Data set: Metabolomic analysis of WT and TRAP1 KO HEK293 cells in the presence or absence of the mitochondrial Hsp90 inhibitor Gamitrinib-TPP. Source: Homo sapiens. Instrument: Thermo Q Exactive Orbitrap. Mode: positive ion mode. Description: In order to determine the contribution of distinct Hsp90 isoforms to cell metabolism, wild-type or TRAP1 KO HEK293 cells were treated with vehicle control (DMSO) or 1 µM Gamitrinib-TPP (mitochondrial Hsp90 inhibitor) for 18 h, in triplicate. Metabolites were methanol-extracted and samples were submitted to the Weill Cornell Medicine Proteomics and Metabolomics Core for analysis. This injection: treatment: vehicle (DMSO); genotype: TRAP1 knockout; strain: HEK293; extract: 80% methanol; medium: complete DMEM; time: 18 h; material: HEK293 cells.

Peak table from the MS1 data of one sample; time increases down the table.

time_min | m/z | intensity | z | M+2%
11.83 | 363.998 | 2.8e4 | - | -
11.83 | 377.048 | 2.7e4 | - | -
11.83 | 127.112 | 2.5e4 | - | -
11.85 | 157.061 | 1.1e5 | - | -
11.85 | 339.092 | 1.0e5 | - | -
11.85 | 193.982 | 9.4e4 | - | -
11.85 | 175.071 | 9.1e4 | - | -
11.85 | 304.114 | 5.8e4 | - | -
11.85 | 341.027 | 5.3e4 | - | -
11.85 | 383.056 | 4.6e4 | - | -
11.85 | 318.048 | 4.5e4 | - | -
11.85 | 347.167 | 4.5e4 | - | -
11.85 | 169.134 | 4.4e4 | - | -
11.85 | 219.035 | 4.2e4 | - | -
11.85 | 439.051 | 3.8e4 | - | -
11.85 | 159.076 | 3.0e4 | - | -
11.85 | 325.061 | 2.9e4 | - | -
11.85 | 369.025 | 2.8e4 | - | -
11.85 | 127.050 | 2.6e4 | - | -
11.85 | 311.090 | 2.3e4 | - | -
11.85 | 109.076 | 2.0e4 | - | -
11.87 | 74.024 | 7.5e4 | - | -
11.87 | 293.084 | 6.3e4 | - | -
11.87 | 418.005 | 4.7e4 | - | -
11.87 | 127.087 | 4.0e4 | - | -
11.87 | 124.059 | 3.6e4 | - | -
11.87 | 170.092 | 3.2e4 | - | -
11.87 | 135.042 | 3.1e4 | - | -
11.87 | 164.136 | 3.0e4 | - | -
11.87 | 790.103 | 2.4e4 | - | -
11.87 | 125.082 | 2.2e4 | - | -
11.87 | 201.087 | 2.2e4 | - | -
11.87 | 465.983 | 2.2e4 | - | -
11.87 | 202.123 | 1.7e4 | - | -
11.89 | 333.028 | 1.0e5 | - | -
11.89 | 394.104 | 8.0e4 | - | -
11.89 | 326.095 | 6.5e4 | - | -
11.89 | 156.027 | 5.0e4 | - | -
11.89 | 489.114 | 2.9e4 | - | -
11.89 | 438.124 | 2.3e4 | - | -
11.89 | 252.108 | 2.2e4 | - | -
11.89 | 261.156 | 2.1e4 | - | -
11.89 | 299.085 | 2.0e4 | - | -
11.89 | 141.091 | 2.0e4 | - | -
11.89 | 256.175 | 1.9e4 | - | -
11.89 | 349.002 | 1.8e4 | - | -
11.91 | 134.049 | 4.9e4 | - | -
11.91 | 472.082 | 4.9e4 | - | -
11.91 | 355.010 | 4.6e4 | - | -
11.91 | 271.032 | 4.1e4 | - | -
11.91 | 133.061 | 3.6e4 | - | -
11.91 | 260.074 | 3.3e4 | - | -
11.91 | 215.018 | 2.7e4 | - | -
11.91 | 252.144 | 2.5e4 | - | -
11.91 | 305.029 | 2.4e4 | - | -
11.91 | 154.061 | 2.1e4 | - | -
11.91 | 140.082 | 2.1e4 | - | -
11.91 | 494.064 | 1.8e4 | - | -
11.91 | 148.073 | 1.8e4 | - | -
11.91 | 275.171 | 1.7e4 | - | -
11.93 | 255.058 | 2.1e5 | - | -
11.93 | 199.044 | 1.7e5 | - | -
11.93 | 158.081 | 4.5e4 | - | -
11.93 | 291.155 | 3.9e4 | - | -
11.93 | 156.964 | 3.7e4 | - | -
11.93 | 157.074 | 3.5e4 | - | -
11.93 | 177.062 | 3.3e4 | - | -
11.93 | 393.108 | 2.7e4 | - | -
11.93 | 117.102 | 2.5e4 | - | -
11.93 | 311.983 | 2.2e4 | - | -
11.93 | 146.092 | 2.0e4 | - | -
11.93 | 115.075 | 1.9e4 | - | -
11.93 | 297.967 | 1.7e4 | - | -
11.93 | 385.003 | 1.6e4 | - | -
11.93 | 218.113 | 1.6e4 | - | -
11.93 | 96.064 | 1.6e4 | - | -
11.93 | 171.138 | 1.6e4 | - | -
11.93 | 98.071 | 1.5e4 | - | -
11.95 | 233.077 | 1.4e5 | - | -
11.95 | 250.051 | 1.3e5 | - | -
11.95 | 395.119 | 1.1e5 | 1 | -
11.95 | 275.052 | 9.9e4 | - | -
11.95 | 329.007 | 5.9e4 | - | -
11.95 | 94.065 | 4.3e4 | - | -
11.95 | 212.022 | 3.5e4 | - | -
11.95 | 111.066 | 2.5e4 | - | -
11.95 | 480.100 | 2.2e4 | - | -
11.95 | 214.057 | 2.0e4 | - | -
11.95 | 100.050 | 1.9e4 | - | -
11.95 | 331.111 | 1.9e4 | - | -
11.95 | 484.027 | 1.9e4 | - | -
11.95 | 675.191 | 1.7e4 | - | -
11.95 | 522.202 | 1.7e4 | - | -
11.95 | 328.012 | 1.6e4 | - | -
11.97 | 219.097 | 1.2e5 | - | -
11.97 | 199.990 | 7.4e4 | - | -
11.97 | 331.147 | 7.0e4 | - | -
11.97 | 310.169 | 3.9e4 | - | -
11.97 | 241.079 | 3.2e4 | - | -
11.97 | 117.066 | 2.9e4 | - | -
11.97 | 450.100 | 1.8e4 | - | -
11.97 | 153.065 | 1.6e4 | - | -
11.97 | 230.025 | 1.6e4 | - | -
11.97 | 186.185 | 1.6e4 | - | -
11.97 | 413.083 | 1.6e4 | - | -
11.99 | 190.071 | 2.1e5 | - | -
11.99 | 228.027 | 2.0e5 | - | -
11.99 | 157.080 | 1.8e5 | - | -
11.99 | 285.069 | 1.3e5 | - | -
11.99 | 249.108 | 1.0e5 | - | -
11.99 | 147.113 | 3.8e4 | - | -
11.99 | 79.990 | 3.1e4 | - | -
11.99 | 472.139 | 2.6e4 | - | -
11.99 | 391.101 | 2.3e4 | - | -
11.99 | 319.016 | 2.2e4 | - | -
11.99 | 185.032 | 2.1e4 | - | -
11.99 | 161.092 | 1.9e4 | - | -
11.99 | 653.209 | 1.8e4 | - | -
11.99 | 156.083 | 1.7e4 | - | -
12.01 | 492.126 | 1.7e5 | - | -
12.01 | 263.087 | 8.9e4 | - | -
12.01 | 234.035 | 7.8e4 | - | -
12.01 | 164.055 | 6.3e4 | - | -
12.01 | 126.074 | 4.6e4 | - | -
12.01 | 106.086 | 3.6e4 | - | -
12.01 | 514.108 | 3.1e4 | - | -
12.01 | 131.118 | 2.9e4 | - | -
12.01 | 301.043 | 1.9e4 | - | -
12.01 | 133.097 | 1.9e4 | - | -
12.01 | 137.065 | 1.8e4 | - | -
12.01 | 272.185 | 1.6e4 | - | -
12.01 | 250.093 | 1.5e4 | - | -
12.01 | 296.153 | 1.4e4 | - | -
12.03 | 271.103 | 2.2e5 | 1 | -
12.03 | 204.087 | 1.5e5 | - | -
12.03 | 332.095 | 1.4e5 | 1 | -
12.03 | 292.102 | 1.4e5 | 1 | -
12.03 | 324.045 | 6.4e4 | - | -
12.03 | 383.116 | 4.9e4 | - | -
12.03 | 406.985 | 3.3e4 | - | -
12.03 | 178.059 | 2.9e4 | - | -
12.03 | 72.081 | 2.8e4 | - | -
12.03 | 472.149 | 2.3e4 | - | -
12.03 | 354.077 | 2.2e4 | - | -
12.03 | 346.028 | 2.0e4 | - | -
12.03 | 235.967 | 1.7e4 | - | -
12.05 | 169.058 | 1.9e5 | - | -
12.05 | 175.119 | 6.3e4 | - | -
12.05 | 281.030 | 3.4e4 | - | -
12.05 | 219.026 | 3.3e4 | - | -
12.05 | 405.199 | 2.6e4 | - | -
12.05 | 348.069 | 2.4e4 | - | -
12.05 | 218.125 | 2.4e4 | - | -
12.05 | 266.172 | 2.2e4 | - | -
12.05 | 308.065 | 1.9e4 | - | -
12.05 | 147.169 | 1.8e4 | - | -
12.05 | 129.139 | 1.8e4 | - | -
12.05 | 89.107 | 1.6e4 | - | -
12.07 | 193.095 | 6.3e4 | - | -
12.07 | 393.297 | 5.9e4 | 1 | -
12.07 | 209.069 | 2.0e4 | - | -
12.07 | 424.996 | 1.8e4 | - | -
12.07 | 186.112 | 1.6e4 | - | -
12.07 | 156.071 | 1.5e4 | - | -
12.07 | 403.014 | 1.4e4 | - | -
12.10 | 228.037 | 6.2e4 | - | -
12.10 | 320.065 | 2.9e4 | - | -
12.10 | 263.061 | 2.8e4 | - | -
12.10 | 285.996 | 2.1e4 | - | -
12.12 | 80.948 | 4.7e4 | - | -
12.12 | 264.014 | 3.8e4 | - | -
12.12 | 164.930 | 3.0e4 | - | -
12.12 | 146.019 | 2.9e4 | - | -
12.12 | 220.925 | 2.7e4 | - | -
12.12 | 288.058 | 2.3e4 | - | -
12.12 | 302.063 | 2.2e4 | - | -
12.12 | 82.945 | 1.9e4 | - | -
12.12 | 310.040 | 1.7e4 | - | -
12.12 | 103.131 | 1.4e4 | - | -
12.14 | 104.992 | 8.7e4 | - | -
12.14 | 142.948 | 5.9e4 | - | -
12.14 | 322.910 | 5.8e4 | - | -
12.14 | 144.927 | 5.0e4 | - | -
12.14 | 222.005 | 3.1e4 | - | -
12.14 | 284.085 | 2.9e4 | - | -
12.14 | 96.056 | 2.8e4 | - | -
12.14 | 200.023 | 2.4e4 | - | -
12.14 | 168.946 | 2.2e4 | - | -
12.14 | 452.880 | 2.0e4 | - | -
12.14 | 186.995 | 2.0e4 | - | -
12.14 | 183.975 | 1.9e4 | - | -
12.14 | 153.102 | 1.7e4 | - | -
12.14 | 275.978 | 1.6e4 | - | -
12.16 | 232.140 | 1.4e5 | 1 | -
12.16 | 400.887 | 1.7e4 | - | -
12.16 | 290.084 | 1.7e4 | - | -
12.16 | 202.071 | 1.5e4 | - | -
12.16 | 321.913 | 1.5e4 | - | -
12.18 | 290.146 | 7.8e4 | - | -
12.18 | 216.985 | 6.5e4 | - | -
